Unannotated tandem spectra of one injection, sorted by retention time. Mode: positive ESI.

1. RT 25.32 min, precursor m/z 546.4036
>33%: 403.2252,529.3715,530.3729
8-33%: 91.0480,105.0677,270.0288,291.2314,309.2843,315.1809,335.2578,404.2359,546.4008
<8%: 107.0764,109.0951,110.0539,144.0357,271.1501,323.2553,336.2681,359.2051,528.3141,544.3608

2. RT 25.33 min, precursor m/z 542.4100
>33%: 117.0819,292.0582,371.2228,384.3112,403.2172,511.3745,525.3905,526.4109,540.3318
8-33%: 287.2518,289.2703,291.2318,293.0573,301.1303,340.1169,357.1195,424.3348,426.1073,487.3184,493.3632,524.8131,527.3849

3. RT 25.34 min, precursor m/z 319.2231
>33%: 100.0689,115.0743,274.1523,283.2607
8-33%: 105.0594,108.0882,113.0269,113.1299,123.1276,125.0527,133.0900,139.1050,262.0513,264.0884,265.2645,299.1588,303.1242,303.2297,304.1351,317.1395
<8%: 131.1165,308.9279

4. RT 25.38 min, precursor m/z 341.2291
>33%: 341.2278
8-33%: 301.1354,305.2359
<8%: 91.0518,95.0819,103.9836,111.1164,119.0795,123.1150,125.1272,173.0640,196.0442,281.3140,284.1577,287.2396,289.2450,293.9771,299.1621,302.1593,304.2259,306.2800,320.2439

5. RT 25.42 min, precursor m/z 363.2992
>33%: 91.0423,93.0667,103.0483,105.0693,107.0911,117.0780,119.0826,239.1037,259.1093,262.2157,291.0338,345.1446,361.3625
8-33%: 99.0749,111.0896,266.1893,275.1848,277.1706,319.1135,321.2071,323.2510,361.1554

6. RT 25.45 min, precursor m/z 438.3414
>33%: 436.3333
8-33%: 324.0788,438.3423
<8%: 95.0842,123.1138,128.0451,149.1389,227.2035,265.2488,266.1987,274.1699,294.0900,301.1476,302.1521,307.1298,311.2604,390.2867,393.1164,418.3217,419.3270,421.3086,423.0258

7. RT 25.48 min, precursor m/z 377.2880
>33%: 287.2771,337.1912,361.1593,375.2405
8-33%: 100.0554,106.0904,126.0268,129.0601,256.1298,278.2461,301.1369,301.9218,302.1112,312.9199,317.1107,320.1436,335.2486,339.2388,341.2314,343.1610,363.3032,375.3555

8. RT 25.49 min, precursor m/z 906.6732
>33%: 341.2640,423.3150,424.3258,508.3013,705.3834
8-33%: 135.0804,271.1222,286.1173,300.2653,301.2090,329.1864,377.9873,389.1677,396.3295,457.2499,462.9941,465.3607,509.3033,541.1934,543.0244,613.8290,891.6743

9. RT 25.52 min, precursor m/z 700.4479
>33%: 341.3014,359.3138,360.3144
8-33%: 342.3047,423.3081
<8%: 95.0852,109.0981,123.1144,127.0401,325.1097,361.3215,424.3045

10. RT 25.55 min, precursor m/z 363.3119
>33%: 93.0713,108.0527,110.0768,113.0537,115.0526,117.0563,119.0845,258.0826,277.2379,300.8777,303.2098,318.1241,321.1798,322.2490,323.1555,328.1175,344.1237,345.0378,346.2611,348.3053,349.3036,361.2513

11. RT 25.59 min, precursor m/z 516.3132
>33%: 498.2996,516.3133
8-33%: 126.0350,499.3008
<8%: 97.0573,98.0030,99.0225,105.0664,107.0980,109.0955,291.2390,367.3376,434.3179,459.3200,460.3304,465.3018,480.3123,481.2859,487.3343,500.3067,514.3226

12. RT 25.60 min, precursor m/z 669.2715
>33%: 335.1385,669.2675
8-33%: 305.1234,320.1079,336.1355,365.1443,423.3096
<8%: 125.0930,277.1180,306.1169,307.1454,321.1192,388.2432,393.3064,424.3109,535.3487,597.4373,598.4420,599.4594,617.4667,666.4107,667.2559

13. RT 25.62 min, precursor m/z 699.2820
>33%: 365.1468,699.2805
8-33%: 335.1364,350.1263,366.1532
<8%: 121.0630,303.1146,307.1356,320.1210,336.1457,337.1554,341.3037,349.1262,351.1241,359.3155,367.1545,423.3059,424.3094,667.2446,668.2539,681.2648,682.2656

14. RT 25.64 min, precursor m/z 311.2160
>33%: 311.2137
8-33%: 95.0798,268.1918,278.1479,293.1796
<8%: 109.1035,116.0612,136.0344,146.0949,153.1252,253.9863,255.1932,266.0797,274.2407,274.8619,277.1904,283.8865,292.2703,294.1605,296.0926,309.0319,309.1647

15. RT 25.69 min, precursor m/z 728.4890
>33%: 105.0672,427.2913,537.4818,538.4847
8-33%: 95.0836,109.1050,295.6957,296.1843,309.1942,317.6929,350.1200,365.1555,389.2190,401.3166,415.2509,423.3070,428.2810,437.3018,443.3745,719.9601,720.4977,726.4727

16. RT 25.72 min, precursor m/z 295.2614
>33%: 91.0499,95.0775,105.0671,107.0870,109.1099,111.1199,119.0765,121.1045,128.0614,133.0899,259.2592
8-33%: 98.0421,115.9659,129.9798,147.1098,151.1096,165.0845,234.2196,260.2348,267.0446,277.2126,293.1311

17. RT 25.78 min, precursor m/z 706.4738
>33%: 105.0694,706.4705
8-33%: 95.0843,133.0819,268.2710,287.6819,309.1944,313.1703,327.2025,335.2606,389.2229,393.2930,422.3095,479.3309,537.4703,551.5006,569.3023,608.3757,696.4267,697.9530,703.4213,704.4933

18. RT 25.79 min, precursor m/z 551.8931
>33%: 465.2461,532.3814,549.4474
8-33%: 102.0852,109.0295,117.0731,133.0838,265.1596,267.2607,270.2701,272.0598,293.2325,301.2755,307.3251,311.2038,311.2885,343.1356,406.2304,485.2990,535.3193,547.3391,549.6550

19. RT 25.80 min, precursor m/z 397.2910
>33%: 100.0939,104.0667,109.0980,117.0598,119.0791,122.0624,171.1352,275.0665,305.1119,308.2810,313.1782,318.2356,344.2510,350.2982,361.2610,362.3657,364.0087,365.2243,380.3429,381.3209,382.2700,395.1424

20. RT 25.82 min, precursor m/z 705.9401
>33%: 105.0678
8-33%: 551.5002,703.4479
<8%: 95.0777,103.0521,131.0848,293.1699,297.1703,327.1797,329.1899,344.2320,363.2555,373.2193,381.3625,393.2738,423.3139,425.3294,533.3095,551.6143,568.3364,645.3878,651.4298

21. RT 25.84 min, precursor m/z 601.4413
>33%: 116.0815,291.2295,298.1920,301.1344,321.2328,331.2214,333.1580,335.2723,355.2240,426.3144,582.4434,599.3352,599.4976
8-33%: 105.0682,121.0644,286.2100,289.1148,302.1670,311.1224,330.1382,564.4487,598.3474

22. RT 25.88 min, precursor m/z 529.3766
>33%: 133.0833,273.1508,301.2650,302.1014,353.2297,384.2964,441.2786,475.3300,476.3193,501.4070,511.3896,526.3545,527.3156,527.5215
8-33%: 105.0672,255.1264,261.0850,321.2319,335.2590,403.2417,458.3029,510.3953

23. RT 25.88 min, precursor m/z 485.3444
>33%: 105.0702,107.0794,133.0831,277.1236,283.2549,291.2242,299.2822,319.1414,338.1461,352.2787,369.1783,403.3185,440.1190,440.4053,469.3239,483.2733
8-33%: 275.2441,277.2120,313.1607,336.6982,439.3417,465.2999

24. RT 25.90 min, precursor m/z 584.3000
>33%: 584.2919
8-33%: 301.1360,311.1212,329.1967,582.4789
<8%: 95.0422,117.0868,121.1275,123.1020,285.2249,294.1747,302.1631,307.2626,354.2790,355.1919,385.2118,451.3737,568.2320,568.4041,569.4249,581.5878,582.2022

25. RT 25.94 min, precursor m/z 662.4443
>33%: 105.0672
8-33%: 106.0719,309.1968,327.2058,362.2227,371.2451,397.2555,435.3230,660.4342,662.4536
<8%: 133.0856,265.1554,267.2719,295.6952,311.1200,355.2019,381.2625,421.3350,439.3020,495.3116,608.3893,659.4499

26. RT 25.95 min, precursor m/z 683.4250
>33%: 105.0673
8-33%: 106.0789,631.4458,633.4610,649.4512,663.4476,680.4883,681.2299,681.4678
<8%: 109.0891,267.2599,294.6989,329.1917,330.1875,477.2741,511.4489,546.3452,630.4357,648.4487,650.4947,651.4880,665.4490

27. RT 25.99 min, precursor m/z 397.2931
>33%: 91.0485,98.0887,102.9787,107.0765,110.0602,121.0688,131.0462,260.1607,271.1545,279.1973,280.0807,309.2186,311.1177,333.3207,346.2995,349.2365,351.1366,360.2623,361.1411,367.2696,380.2556,382.3792

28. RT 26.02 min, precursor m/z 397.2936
>33%: 98.0981,271.1504,363.3260,380.2685
8-33%: 95.0834,99.0288,111.0750,113.0913,119.0806,126.0365,146.0217,270.2274,282.1214,291.2073,325.1570,357.1890,358.2025,359.3004,381.2509,383.3514,395.2624,395.4231

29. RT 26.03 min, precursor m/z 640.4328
>33%: 105.0690
8-33%: 106.0677,133.0863,331.2275
<8%: 95.0812,98.1024,103.0505,265.1776,267.2728,336.1436,353.2172,363.2849,365.1888,391.2910,443.3691,472.2992,477.2730,520.3362,607.3678,624.3476,626.3541,632.4103

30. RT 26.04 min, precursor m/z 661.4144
>33%: 105.0698
8-33%: 106.0740,325.2774,361.2451,363.2456,373.2078,375.2540,643.4188,661.4204
<8%: 109.0969,133.0891,279.1728,307.2528,316.1212,327.1918,339.1378,362.2515,381.2433,477.2833,485.3029,494.2875,659.5239

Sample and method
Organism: Bacteria (unidentified marine isolate)
Acquired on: micrOTOF-Q II
Extract: ethyl acetate
Material: bacterial culture extract
Method: C18 reverse phase, ESI positive, micrOTOF-Q II
Insecticidal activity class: C
Medium: A1 liquid medium
Dataset: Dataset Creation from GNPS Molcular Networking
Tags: Marine, Bacteria
Accession: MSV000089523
